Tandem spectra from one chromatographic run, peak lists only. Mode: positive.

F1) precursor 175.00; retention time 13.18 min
55.054:78 65.039:56 72.044:60 79.059:53 81.077:57 83.093:82 91.059:100 93.074:66 95.053:48 95.090:52 105.071:62 107.087:71 119.085:53 121.101:47

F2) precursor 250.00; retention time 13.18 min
55.054:42 59.061:59 65.039:46 79.059:55 81.077:47 91.059:100 93.074:41 95.053:51 95.090:48 101.062:66 105.071:45 107.087:48 115.054:43 121.101:50

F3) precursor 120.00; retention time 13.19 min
53.039:29 55.054:50 58.065:60 59.073:43 60.045:52 65.039:42 67.054:54 79.059:59 81.077:36 91.059:100 95.053:35 105.071:45 107.074:34 118.086:32

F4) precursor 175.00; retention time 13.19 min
55.054:84 65.039:53 72.044:53 79.059:52 81.077:57 83.093:81 91.059:100 93.074:59 95.090:48 105.071:63 107.087:70 115.054:44 119.085:52 121.101:49

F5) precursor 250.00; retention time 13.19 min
55.054:41 59.061:52 65.039:42 79.059:53 81.077:42 91.059:100 95.053:47 95.090:44 101.062:69 105.071:41 107.087:43 115.054:41 121.101:46 202.122:78

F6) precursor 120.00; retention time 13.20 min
53.039:26 55.054:52 58.065:55 59.073:40 60.045:56 65.039:41 67.054:52 79.059:59 81.077:35 91.059:100 95.053:31 105.071:45 107.074:39 118.086:35

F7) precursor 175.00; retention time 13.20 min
55.054:77 65.039:53 72.044:54 79.059:48 81.077:52 83.093:82 91.059:100 93.074:59 95.053:44 105.071:62 107.087:66 115.054:46 119.085:53 121.101:44

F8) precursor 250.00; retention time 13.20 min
59.061:40 65.039:37 67.054:32 79.059:43 81.077:35 91.059:84 95.053:40 95.090:34 101.062:57 105.071:33 107.087:36 115.054:37 121.101:37 202.122:100

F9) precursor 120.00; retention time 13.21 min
53.039:29 55.054:57 58.065:63 59.073:47 60.045:54 65.039:44 67.054:55 79.059:63 81.077:39 91.059:100 95.053:35 105.071:46 107.074:42 118.086:35

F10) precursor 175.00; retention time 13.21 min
55.054:76 65.039:48 67.054:42 72.044:47 79.059:47 81.077:50 83.093:84 91.059:100 93.074:51 95.090:43 105.071:58 107.087:57 115.054:43 119.085:52

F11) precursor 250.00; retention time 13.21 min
55.055:25 59.061:29 65.039:26 79.059:35 81.077:25 91.059:69 95.053:31 95.090:26 101.062:38 105.071:28 107.087:28 115.054:29 121.101:27 202.122:100

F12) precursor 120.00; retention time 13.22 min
51.023:31 55.054:55 58.065:58 59.073:43 60.045:58 65.039:41 67.054:58 79.059:61 81.077:36 91.059:100 95.053:35 105.071:45 107.074:51 118.086:31

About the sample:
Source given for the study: Air samples (PM2.5)
MS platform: Q Exactive HF-X
Material: PM2.5 air particulate
Extract: water (water-soluble organic compounds)
Title: MCOH LC-Orbitrap HRMS ESI+ WSOC Dataset
MassIVE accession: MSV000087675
